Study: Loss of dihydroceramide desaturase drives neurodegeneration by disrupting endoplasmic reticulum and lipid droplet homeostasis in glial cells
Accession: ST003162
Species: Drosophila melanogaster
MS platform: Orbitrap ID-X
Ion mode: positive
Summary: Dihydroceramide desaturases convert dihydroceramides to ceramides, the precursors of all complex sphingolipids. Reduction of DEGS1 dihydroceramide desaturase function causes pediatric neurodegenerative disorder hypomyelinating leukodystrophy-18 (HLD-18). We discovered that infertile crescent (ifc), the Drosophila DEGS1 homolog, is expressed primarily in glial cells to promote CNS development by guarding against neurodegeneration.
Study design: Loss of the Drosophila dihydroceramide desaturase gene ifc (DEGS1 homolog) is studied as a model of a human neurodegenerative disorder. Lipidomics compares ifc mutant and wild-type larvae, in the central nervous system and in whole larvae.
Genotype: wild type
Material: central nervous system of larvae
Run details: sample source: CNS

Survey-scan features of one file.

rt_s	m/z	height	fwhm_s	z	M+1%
1020	1480.532	5.0e4	4	-	-
1021	1470.042	1.3e5	4	-	-
1021	819.481	7.0e4	11	-	-
1021	916.483	1.6e5	11	-	-
1021	1469.039	8.1e4	6	-	-
1022	520.436	4.8e4	12	-	-
1023	574.483	7.0e4	5	1	53
1023	847.479	1.0e5	4	1	34
1023	602.514	9.6e4	5	1	40
1023	938.465	7.4e4	4	1	43
1023	576.466	6.1e4	5	-	-
1023	960.447	5.5e4	3	1	62
1023	841.463	4.2e4	12	1	49
1024	669.506	2.3e5	6	1	42
1024	748.645	2.0e5	5	1	55
1024	1070.771	5.0e4	8	-	-
1024	561.449	4.1e4	5	-	-
1024	1484.064	1.9e5	4	1	98
1024	816.574	1.0e5	6	1	47
1025	720.613	9.0e4	5	1	46
1025	1465.092	9.0e4	5	1	25
1025	800.652	5.5e4	5	-	-
1026	618.512	4.4e4	6	1	40
1026	666.639	2.3e5	12	-	-
1026	537.166	1.3e5	7	-	-
1026	1098.801	7.1e4	8	-	-
1026	845.496	7.0e4	12	-	-
1026	705.578	5.7e4	7	-	-
1026	1226.791	4.3e4	5	-	-
1026	830.512	4.2e4	4	-	-
1027	605.541	6.9e4	6	1	22
1027	958.467	4.6e4	10	-	-
1027	727.547	1.9e5	5	-	-
1027	920.517	1.6e5	8	-	-
1027	769.585	8.9e4	5	1	61
1027	763.527	6.9e4	4	2	105
1027	706.538	4.2e4	6	1	67
1027	788.590	1.7e5	4	1	40
1027	817.642	1.1e5	5	-	-
1027	538.163	8.0e4	6	-	-
1027	1135.298	5.6e4	4	-	-
1028	782.509	2.8e5	5	1	41
1028	942.499	1.7e5	11	1	49
1028	833.664	1.3e5	6	1	27
1028	802.607	9.4e4	5	1	52
1028	745.516	9.4e4	2	-	-
1028	851.491	5.3e4	10	-	-
1028	1146.289	5.2e4	3	2	124
1028	1499.086	5.1e4	5	2	158
1028	846.500	5.0e4	8	-	-
1028	859.689	5.0e4	4	1	47
1028	789.611	3.3e5	6	1	45
1028	686.629	1.4e5	9	1	48
1028	856.505	8.4e4	12	-	-
1028	696.650	6.6e4	9	-	-
1028	828.506	2.4e5	7	1	47
1028	728.603	2.0e5	5	1	44
1028	1135.800	1.1e5	3	2	75
1028	750.585	1.0e5	5	1	50
1028	667.643	9.7e4	12	1	32
1028	921.521	7.8e4	8	-	-
1028	773.661	6.7e4	4	1	64
1028	818.644	6.3e4	5	-	-
1028	1147.292	5.3e4	5	-	-
1028	965.484	4.9e4	10	-	-
1028	553.389	4.6e4	3	-	-
1028	1237.280	4.3e4	5	2	102
1028	812.528	4.1e4	7	-	-
1029	790.524	9.3e4	11	-	-
1029	685.609	5.2e4	6	-	-
1029	867.478	5.2e4	12	1	49
1030	850.488	1.1e5	11	-	-
1030	804.490	9.9e4	15	1	48
1030	851.513	8.5e4	10	1	52
1030	663.553	4.4e4	11	-	-
1031	964.481	9.1e4	10	-	-
1032	873.495	1.4e5	10	1	47
1032	986.462	7.9e4	6	1	50
1032	588.468	5.3e4	5	-	-
1032	610.540	4.3e4	8	1	37
1032	220.935	5.1e4	6	-	-
1033	603.438	4.7e4	11	-	-
1033	587.464	1.3e5	5	-	-
1034	583.577	2.3e5	5	-	-
1034	1098.012	1.1e5	4	1	91
1034	611.608	1.1e5	5	1	49
1034	1124.975	9.6e4	5	1	80
1034	502.498	9.3e4	6	1	53
1034	1076.030	5.5e4	4	-	-
1034	583.513	5.0e4	5	-	-
1034	576.475	9.5e4	5	1	35
1035	584.581	9.3e4	4	-	-
1035	802.607	5.0e4	6	-	-
1036	1494.084	2.8e5	5	1	100
1036	774.600	2.2e5	6	1	48
1036	745.516	5.9e4	3	-	-
1036	1486.085	5.0e4	5	-	-
1036	788.590	4.9e4	5	1	75
1036	1492.106	4.6e4	4	-	-
1036	1127.803	4.2e4	4	2	79
1036	732.571	9.7e4	5	-	-
1036	1494.584	9.6e4	4	2	289
1036	729.523	7.3e4	5	-	-
1037	1119.303	4.5e4	4	2	119
1037	726.661	4.2e4	11	-	-
1037	1478.091	1.7e5	5	1	114
1037	685.617	1.2e5	8	-	-
1037	656.582	1.0e5	8	1	47
1037	801.647	9.2e4	5	1	51
1037	1475.596	7.0e4	3	2	131
1037	772.596	1.6e5	4	1	41
1037	766.514	1.4e5	6	1	40
1037	1486.587	1.1e5	3	1	58
1037	905.526	5.1e4	7	-	-
1037	1497.578	4.9e4	5	2	107
1037	835.496	4.8e4	7	-	-
1037	754.574	4.2e4	7	-	-
1038	691.575	2.1e5	5	1	48
1038	744.585	1.4e5	7	-	-
1038	582.509	1.3e5	4	-	-
1038	729.592	1.0e5	4	-	-
1038	770.569	8.8e4	9	-	-
1038	767.515	6.4e4	2	-	-
1038	1487.089	6.4e4	5	2	101
1038	1495.586	5.9e4	5	-	-
1038	532.411	4.6e4	4	-	-
1038	748.033	4.5e4	5	-	-
1038	1491.588	4.2e4	6	-	-
1038	812.511	1.4e5	7	1	41
1038	926.504	1.2e5	9	1	43
1039	661.538	4.1e4	11	-	-
1039	684.614	2.4e5	9	-	-
1039	904.522	1.0e5	8	-	-
1039	834.493	8.4e4	8	-	-
1039	683.593	6.5e4	9	-	-
1039	766.505	5.0e4	7	-	-
1039	771.573	4.8e4	8	-	-
1039	767.517	4.7e4	2	1	43
1039	788.497	4.7e4	7	1	66
1040	697.609	6.2e4	7	1	41
1040	732.553	2.0e5	11	1	49
1040	948.486	7.4e4	5	-	-
1040	774.529	7.2e4	6	-	-
1040	728.520	6.4e4	3	-	-
1040	835.518	4.4e4	6	-	-
1041	678.603	1.3e5	5	1	56
1041	840.510	6.4e4	7	-	-
1041	650.572	1.3e5	5	1	45
1041	283.263	5.1e4	5	-	-
1042	621.520	2.2e5	5	1	32
1042	635.536	2.0e5	5	1	43
1042	857.500	1.2e5	6	1	47
1042	970.468	5.5e4	6	1	49
1043	782.650	9.3e4	5	1	45
1047	715.575	1.1e5	6	1	47
1048	747.609	5.8e4	8	-	-
1048	698.458	6.7e4	6	1	38
1048	629.454	6.0e4	7	1	41
1049	613.480	2.3e5	6	1	52
1049	746.606	1.3e5	9	-	-
1049	573.488	7.4e4	6	1	40
1049	636.556	7.2e4	6	-	-
1050	704.619	8.7e4	6	-	-
1051	690.603	3.3e5	6	1	47
1051	676.587	7.3e4	5	1	51
1051	647.536	1.7e5	5	1	37
1051	531.408	1.4e5	2	-	-
1051	661.551	1.4e5	6	1	50
1051	705.622	5.1e4	5	-	-
1051	691.487	4.6e4	5	-	-
1052	264.899	4.3e4	24	-	-
1053	754.536	8.9e4	6	1	58
1053	242.917	9.6e4	25	-	-
1054	1039.314	1.4e5	6	1	94
1054	1028.322	5.8e4	5	1	66
1054	524.910	5.2e4	7	1	33
1055	892.278	6.2e4	5	1	86
1056	864.266	1.1e5	5	1	73
1056	891.277	7.9e4	5	-	-
1056	1048.813	5.9e4	7	1	67
1056	450.431	9.3e4	6	1	32
1057	715.575	8.8e4	6	1	55
1057	327.895	4.8e4	25	-	-
1058	540.535	9.2e4	6	-	-
1058	626.647	9.7e4	14	-	-
1058	684.614	6.3e4	6	1	47
1059	656.582	4.3e4	6	-	-
1059	559.517	1.2e5	13	1	45
1059	220.935	1.1e5	39	-	-
1059	595.588	1.0e5	17	1	38
1059	792.551	6.5e4	6	1	46
1059	636.556	5.3e4	6	1	51
1060	762.600	2.9e5	8	1	45
1060	610.624	1.1e5	10	1	44
1060	702.543	8.6e4	6	1	50
1060	581.573	6.2e4	11	1	30
1060	629.454	5.8e4	5	1	46
1060	678.543	8.0e4	6	1	39
1060	613.480	1.9e5	6	-	-
1060	591.498	4.9e4	6	1	44
1060	698.458	4.5e4	6	1	45
1061	573.488	4.5e4	5	-	-
1062	773.625	9.7e4	8	-	-
1064	738.624	3.3e5	5	1	47
1064	780.671	8.7e4	6	1	53
1064	537.395	2.7e5	6	-	-
1064	772.621	1.9e5	10	-	-
1064	715.548	6.4e4	5	1	63
1064	691.487	4.6e4	6	1	50
1064	561.474	2.0e5	6	1	17
1064	603.521	4.2e4	6	-	-
1065	532.439	2.3e5	6	1	35
1066	515.413	1.7e5	6	1	35
1066	538.398	9.7e4	5	1	16
1066	602.518	9.9e4	6	-	-
1066	573.466	4.7e4	4	1	30
1066	635.544	2.8e5	10	-	-
1066	895.576	5.8e4	7	1	48
1067	810.598	2.3e5	7	1	45
1068	791.626	7.8e4	7	1	18
1068	617.514	7.1e4	6	-	-
1069	662.572	2.0e5	5	1	47
1069	655.470	1.3e5	5	1	40
1069	1408.109	9.7e4	5	1	92
1069	661.551	6.0e4	5	1	41
1069	636.547	5.8e4	6	1	16
1069	599.503	5.1e4	6	-	-
1069	880.522	4.8e4	6	-	-
1069	918.476	4.6e4	8	-	-
1069	805.679	1.6e5	6	1	54
1069	902.504	8.7e4	7	-	-
1069	834.504	7.1e4	7	-	-
1069	742.514	6.1e4	7	1	52
1069	1430.091	5.4e4	5	1	93
1069	563.540	1.8e5	6	1	45
1069	791.663	1.6e5	7	1	56
1069	946.468	5.6e4	7	1	46
1070	810.493	6.6e4	7	1	39
1070	816.510	5.7e4	7	-	-
1070	827.483	4.7e4	7	-	-
1070	764.497	4.3e4	7	1	57
1071	833.500	1.6e5	7	-	-
1071	811.518	4.7e4	7	1	53
1071	924.486	7.1e4	7	-	-
1072	591.510	6.0e4	5	-	-
1072	551.486	4.9e4	6	-	-
1072	818.590	2.7e5	6	1	55
1072	578.514	2.3e5	5	1	40
1072	555.438	1.1e5	5	-	-
1072	556.442	8.0e4	9	1	27
1073	840.572	6.8e4	6	1	42
1073	729.562	1.8e5	6	-	-
1073	550.483	1.5e5	6	-	-
1074	750.541	5.9e4	5	1	54
1075	586.517	8.9e4	6	1	44
1076	546.525	3.2e5	6	1	43
1076	288.922	4.5e4	40	-	-
1076	742.536	1.3e5	5	1	45
1077	774.253	1.3e5	6	1	66
1077	764.518	5.1e4	5	-	-
1077	801.264	6.1e4	4	1	79
1079	225.207	1.6e5	26	-	-
1079	253.239	9.1e4	22	-	-
1080	944.491	4.8e4	4	1	64
1080	859.516	1.9e5	4	1	58
1080	972.484	5.8e4	4	1	76
1080	837.534	6.3e4	5	1	38
1080	853.503	6.1e4	10	1	39
1080	617.525	5.3e4	4	1	50
1080	837.512	4.3e4	5	-	-
1081	568.566	1.3e5	14	1	36
1081	950.502	6.9e4	5	1	60
1081	842.525	6.5e4	5	1	59
1081	581.454	5.6e4	4	1	47
1081	755.565	4.9e4	5	-	-
1081	749.545	4.5e4	11	2	52
1081	531.408	3.2e5	2	1	37
1081	604.530	2.0e5	5	1	40
1081	758.569	1.6e5	6	1	52
1081	576.498	1.3e5	5	1	41
1081	768.531	1.1e5	7	1	42
1081	928.520	9.0e4	5	1	53
1081	719.541	8.9e4	2	-	-
1081	576.466	8.4e4	2	1	25
1081	553.390	7.2e4	2	-	-
1081	618.512	6.1e4	2	1	40
1081	833.701	6.0e4	5	1	23
1081	756.553	5.8e4	2	-	-
1081	716.523	5.4e4	2	-	-
1081	790.512	5.3e4	5	1	54
1081	906.538	5.0e4	6	1	56
1081	782.569	4.7e4	4	-	-
1081	632.528	4.1e4	2	-	-
1082	731.608	5.5e4	4	-	-
1082	730.623	4.9e4	5	-	-
1082	1482.122	1.2e5	5	1	103
1082	776.545	7.3e4	5	1	24
1082	603.510	4.5e4	6	-	-
1082	814.526	1.1e5	6	1	45
1082	836.508	1.0e5	5	-	-
1083	530.348	1.0e5	16	-	-
1083	589.555	3.2e5	6	1	43
1083	1499.119	2.7e5	5	-	-
1083	210.134	1.2e5	12	1	11
1083	774.611	7.6e4	5	1	50
1083	502.316	6.5e4	15	-	-
1083	803.663	5.6e4	5	1	53
1084	746.601	1.5e5	3	-	-
1084	1498.617	6.4e4	3	1	57
1084	688.608	5.0e4	5	1	60
1085	1498.116	2.3e5	5	-	-
1085	750.581	1.1e5	5	-	-
1085	790.606	9.6e4	5	-	-
1085	785.528	9.2e4	6	1	35
1085	747.612	8.2e4	6	-	-
1085	814.632	7.9e4	6	1	63
1085	769.534	5.8e4	2	-	-
1085	572.394	4.6e4	12	1	37
1085	784.585	6.6e4	5	-	-
1085	732.551	5.2e4	8	-	-
1085	786.600	1.2e5	5	1	50
1085	761.588	1.0e5	4	1	23
1085	804.623	5.8e4	6	1	58
1085	1495.622	4.6e4	4	2	166
1086	792.630	1.9e5	6	1	32
1086	736.645	1.8e5	5	-	-
1086	784.524	1.8e5	6	-	-
1086	671.522	1.1e5	5	1	51
1086	922.533	9.9e4	6	1	46
1086	739.572	7.8e4	6	1	48
1086	750.660	7.6e4	5	-	-
1086	819.658	7.5e4	6	1	59
1086	830.521	2.1e5	6	1	47
1086	852.503	1.0e5	8	-	-
1086	944.514	8.5e4	8	1	52
1086	807.510	4.4e4	3	-	-
1086	1464.154	4.4e4	5	-	-
1087	848.492	4.3e4	7	-	-
1087	737.648	8.0e4	6	1	35
1087	751.664	4.3e4	5	-	-
1087	847.511	7.0e4	8	-	-
1088	806.507	5.8e4	7	-	-
1088	695.601	1.7e5	6	1	28
1088	772.585	1.5e5	9	-	-
1088	853.529	1.1e5	7	1	51
1088	858.520	8.0e4	8	-	-
1088	966.497	5.5e4	8	1	62
1088	869.494	5.2e4	8	-	-
1088	920.490	4.2e4	5	-	-
1090	988.478	5.3e4	7	1	46
1090	875.510	1.5e5	7	1	50
1090	773.588	7.1e4	9	1	37
1090	960.486	4.4e4	5	1	40
1091	612.556	5.7e4	5	1	40
1091	543.342	4.5e4	10	1	33
1092	589.480	2.2e5	6	1	42
1093	584.525	1.0e5	7	1	42
1093	674.458	4.3e4	6	-	-
1094	549.488	4.5e4	6	1	41
1096	220.935	9.3e4	40	-	-
1096	242.917	7.4e4	39	-	-
1098	887.654	1.8e5	8	-	-
1098	723.531	1.1e5	6	-	-
1099	1401.998	5.5e4	6	-	-
1099	765.610	8.2e4	6	-	-
1099	709.545	4.3e4	7	-	-
1100	1398.988	3.3e5	6	1	111
1100	888.657	1.3e5	9	-	-
1100	694.496	8.8e4	5	1	38
1100	739.552	6.7e4	6	-	-
1100	1342.926	2.9e5	5	1	117
1100	1347.881	1.6e5	3	1	83
1100	718.574	7.6e4	6	-	-
1100	801.569	5.5e4	5	-	-
1100	327.895	4.2e4	4	-	-
1100	722.528	2.0e5	6	-	-
1100	723.513	1.7e5	7	-	-
1100	792.605	1.4e5	6	1	45
1100	807.616	1.3e5	8	1	58
1100	607.391	1.2e5	5	-	-
1100	720.511	1.0e5	6	-	-
1100	1277.941	9.3e4	4	1	73
1100	751.594	9.1e4	7	-	-
1100	1369.937	8.0e4	6	-	-
1100	770.413	6.8e4	6	-	-
1100	1383.951	6.2e4	6	1	112
1100	795.589	5.3e4	4	-	-
1100	471.340	4.4e4	3	-	-
1101	701.410	2.6e5	6	1	60
1101	780.569	1.0e5	8	-	-
1101	712.524	5.3e4	6	-	-
1102	1113.333	1.6e5	4	1	89
1102	777.569	6.5e4	9	-	-
1102	802.573	4.9e4	12	-	-
1102	794.585	4.6e4	9	-	-
1102	564.359	4.3e4	2	-	-
1103	773.538	1.7e5	9	-	-
1103	794.566	8.0e4	5	1	61
1103	781.572	7.7e4	8	-	-
1103	1104.313	6.2e4	4	-	-
